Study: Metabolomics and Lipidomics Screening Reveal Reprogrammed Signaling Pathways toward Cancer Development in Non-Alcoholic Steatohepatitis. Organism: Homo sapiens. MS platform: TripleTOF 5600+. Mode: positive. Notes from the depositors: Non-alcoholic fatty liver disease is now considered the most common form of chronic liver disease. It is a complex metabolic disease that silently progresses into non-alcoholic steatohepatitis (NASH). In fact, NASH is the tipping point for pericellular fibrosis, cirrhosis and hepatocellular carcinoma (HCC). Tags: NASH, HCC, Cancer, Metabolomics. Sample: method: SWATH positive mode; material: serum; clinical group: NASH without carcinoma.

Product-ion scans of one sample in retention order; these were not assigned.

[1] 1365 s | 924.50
(901.5583, 100)
(904.4989, 89)
(914.6540, 80)
(921.5195, 70)
(912.5098, 60)
(913.5382, 60)
(908.2795, 60)
(904.6051, 60)
(921.9963, 50)
(902.6311, 50)
(907.5454, 45)
(355.0699, 44)
(916.6269, 40)
(901.5012, 40)
(903.5308, 40)
(893.6418, 40)
(189.0845, 36)
(922.6696, 30)
(915.6224, 30)
(909.6070, 30)
(908.5170, 30)
(503.3217, 30)
(298.9898, 23)
(922.6160, 20)
(917.6362, 20)
(915.1310, 20)
(915.4728, 20)
(914.1401, 20)
(909.7135, 20)
(309.2925, 12)
(920.2261, 10)
(916.4772, 10)
(912.7103, 10)

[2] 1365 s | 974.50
(965.5162, 100)
(972.3262, 90)
(958.6260, 80)
(958.1844, 75)
(959.1770, 60)
(309.2834, 51)
(971.6782, 50)
(963.4636, 50)
(960.5140, 40)
(960.6603, 40)
(951.4879, 40)
(307.2742, 28)
(969.8477, 20)
(970.3228, 20)
(957.6512, 20)
(951.1594, 20)
(221.0931, 19)
(310.2793, 17)
(283.2673, 16)
(235.1021, 15)
(177.1075, 13)
(969.7026, 10)
(961.5315, 10)
(951.5818, 10)
(950.5105, 10)
(89.0528, 9)
(147.0480, 8)
(133.0881, 7)
(147.0685, 4)

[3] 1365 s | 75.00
(60.0436, 100)
(59.0482, 83)
(69.0426, 33)
(61.0400, 23)
(53.0376, 17)
(70.0629, 16)
(51.0220, 15)
(67.0525, 15)
(58.0658, 11)
(65.0382, 11)
(55.0527, 8)
(53.0016, 7)
(72.0790, 6)
(58.8815, 5)
(70.0452, 5)
(68.0482, 5)
(63.0187, 4)
(72.0428, 3)
(58.0266, 3)
(50.0155, 3)
(56.0488, 2)
(59.8587, 2)
(54.0391, 2)
(60.0796, 2)
(62.0126, 1)
(57.0388, 1)

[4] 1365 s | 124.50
(72.0803, 100)
(109.0103, 75)
(122.0963, 70)
(65.0375, 65)
(59.0481, 56)
(77.0380, 55)
(93.0562, 46)
(73.0635, 43)
(91.0533, 38)
(106.0650, 31)
(121.0278, 31)
(79.0529, 29)
(108.0807, 29)
(107.0738, 24)
(60.0429, 24)
(120.0801, 22)
(118.0840, 21)
(115.0529, 20)
(92.0468, 19)
(121.0867, 19)
(114.0908, 18)
(55.0548, 17)
(81.0703, 17)
(78.0338, 17)
(103.0512, 15)
(67.0528, 15)
(94.0626, 14)
(105.0683, 14)
(58.0642, 14)
(119.0740, 13)
(95.0857, 12)
(66.0421, 12)
(53.0384, 12)
(120.0427, 11)
(110.0589, 11)
(51.0224, 10)

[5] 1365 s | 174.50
(158.1540, 100)
(69.0707, 51)
(135.1166, 44)
(153.1278, 35)
(55.0551, 33)
(67.0551, 20)
(102.0927, 19)
(79.0556, 19)
(81.0702, 19)
(107.0860, 18)
(93.0709, 17)
(149.0230, 16)
(95.0866, 15)
(163.1499, 14)
(57.0704, 13)
(83.0858, 13)
(91.0557, 13)
(97.0653, 13)
(159.1591, 12)
(170.0977, 11)
(133.1019, 10)
(109.1022, 10)
(172.1026, 9)
(119.0850, 9)
(77.0396, 9)
(121.1003, 8)
(171.1394, 8)
(136.1209, 7)
(105.0718, 7)
(158.0970, 7)
(161.1315, 6)
(73.0656, 6)
(156.0820, 5)
(65.0402, 5)
(147.1173, 5)
(121.0285, 5)

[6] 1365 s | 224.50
(189.1631, 100)
(207.1740, 95)
(81.0695, 77)
(95.0858, 66)
(133.1006, 61)
(149.0228, 60)
(67.0533, 57)
(163.1476, 49)
(205.1589, 48)
(93.0695, 46)
(119.0854, 46)
(55.0540, 45)
(135.1161, 44)
(121.1005, 43)
(109.1016, 43)
(69.0694, 42)
(107.0855, 41)
(147.1160, 39)
(79.0530, 37)
(123.1167, 33)
(91.0537, 28)
(105.0690, 24)
(161.1326, 22)
(83.0859, 22)
(145.1025, 22)
(77.0377, 21)
(149.1319, 20)
(131.0858, 19)
(165.1632, 18)
(137.1329, 18)
(190.1678, 17)
(208.1756, 17)
(206.1644, 17)
(97.1009, 17)
(153.1273, 14)
(135.0806, 14)

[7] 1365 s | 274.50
(149.0214, 100)
(95.0837, 38)
(263.2343, 37)
(81.0685, 36)
(245.2253, 29)
(67.0531, 28)
(270.2768, 27)
(69.0689, 18)
(83.0839, 17)
(121.0996, 17)
(109.0990, 17)
(123.1145, 17)
(57.0689, 16)
(135.1153, 15)
(147.1152, 14)
(133.0984, 14)
(93.0685, 14)
(97.0997, 14)
(161.1318, 13)
(137.1319, 13)
(251.1984, 12)
(71.0841, 12)
(149.1297, 12)
(155.1416, 12)
(55.0533, 12)
(119.0836, 11)
(107.0835, 11)
(271.2769, 10)
(253.2500, 9)
(163.1458, 9)
(219.2076, 9)
(79.0526, 9)
(150.0241, 8)
(264.2385, 8)
(261.2191, 8)
(141.1254, 8)

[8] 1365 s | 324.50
(281.2462, 100)
(282.2499, 47)
(263.2337, 42)
(313.2721, 27)
(245.2253, 24)
(133.0992, 21)
(81.0682, 19)
(121.1004, 17)
(95.0839, 17)
(321.2727, 17)
(312.3621, 15)
(299.2581, 15)
(264.2355, 14)
(319.2744, 14)
(83.0850, 14)
(69.0692, 13)
(57.0690, 13)
(109.0992, 13)
(300.2621, 13)
(147.1163, 12)
(71.0846, 12)
(97.0993, 12)
(155.1422, 11)
(317.2629, 11)
(151.1039, 11)
(303.2914, 11)
(246.2249, 11)
(315.2431, 11)
(161.1310, 10)
(67.0532, 10)
(123.1142, 10)
(185.1177, 10)
(307.2469, 10)
(119.0840, 10)
(107.0836, 9)
(141.1259, 9)

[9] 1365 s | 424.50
(415.3534, 100)
(413.3411, 46)
(403.3565, 36)
(405.3708, 33)
(389.3410, 26)
(407.3386, 22)
(416.3583, 22)
(417.3455, 18)
(341.3037, 17)
(387.3255, 16)
(419.3503, 16)
(377.3448, 16)
(401.3374, 15)
(391.3456, 15)
(414.3473, 15)
(411.3199, 15)
(185.1184, 13)
(171.1358, 12)
(421.3506, 12)
(404.3597, 12)
(406.3690, 11)
(397.3437, 10)
(395.3323, 10)
(133.0982, 8)
(390.3419, 7)
(147.1163, 7)
(315.2491, 7)
(319.2639, 7)
(385.3354, 7)
(371.3102, 7)
(369.3102, 7)
(121.1004, 6)
(408.3369, 6)
(420.3438, 6)
(412.3322, 6)
(305.2458, 6)

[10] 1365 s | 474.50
(415.3538, 100)
(433.3647, 84)
(434.3695, 46)
(416.3597, 45)
(469.3857, 40)
(451.3738, 21)
(470.3910, 21)
(467.3718, 19)
(397.3437, 18)
(431.3517, 16)
(457.3649, 14)
(405.3684, 13)
(449.3602, 13)
(459.3810, 13)
(463.3773, 12)
(417.3639, 11)
(263.2349, 11)
(435.3738, 11)
(391.3532, 10)
(413.3387, 10)
(439.3547, 9)
(441.3668, 9)
(291.2296, 9)
(452.3768, 9)
(471.3905, 9)
(465.3673, 8)
(367.3552, 8)
(461.3737, 8)
(450.3643, 8)
(349.3437, 7)
(429.3535, 7)
(468.3751, 7)
(432.3546, 7)
(281.2447, 7)
(279.2301, 6)
(447.3526, 6)

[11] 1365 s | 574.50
(557.4528, 100)
(559.4664, 63)
(563.4260, 57)
(558.4566, 56)
(561.4818, 53)
(279.2300, 28)
(564.4322, 26)
(281.2458, 24)
(560.4721, 24)
(562.4875, 22)
(549.4476, 19)
(339.2494, 17)
(565.4353, 16)
(567.4570, 15)
(545.4875, 15)
(539.4380, 15)
(521.4219, 15)
(550.4493, 15)
(553.3942, 14)
(571.4337, 14)
(317.2663, 14)
(551.3708, 14)
(558.3641, 13)
(555.4341, 11)
(263.2347, 11)
(543.4672, 11)
(541.4512, 11)
(277.2140, 10)
(533.4525, 10)
(550.6244, 9)
(391.3535, 9)
(531.4375, 9)
(547.4306, 9)
(299.2570, 9)
(463.3762, 8)
(551.4617, 8)

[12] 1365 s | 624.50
(613.4247, 100)
(605.4169, 70)
(615.4351, 52)
(619.4713, 50)
(607.4360, 44)
(614.4282, 43)
(603.4518, 41)
(617.4536, 40)
(609.4548, 36)
(620.4714, 26)
(604.4469, 26)
(610.1823, 25)
(608.4457, 24)
(606.4275, 23)
(355.0709, 22)
(616.4423, 21)
(611.4589, 19)
(610.4602, 18)
(591.4638, 17)
(621.4202, 17)
(279.2325, 16)
(573.4565, 15)
(575.4693, 14)
(611.1836, 14)
(601.4798, 13)
(618.4653, 13)
(601.3859, 13)
(612.1817, 13)
(593.4736, 12)
(281.2476, 11)
(587.4450, 10)
(602.4876, 9)
(356.0693, 8)
(557.4635, 8)
(617.3811, 7)
(585.4548, 7)
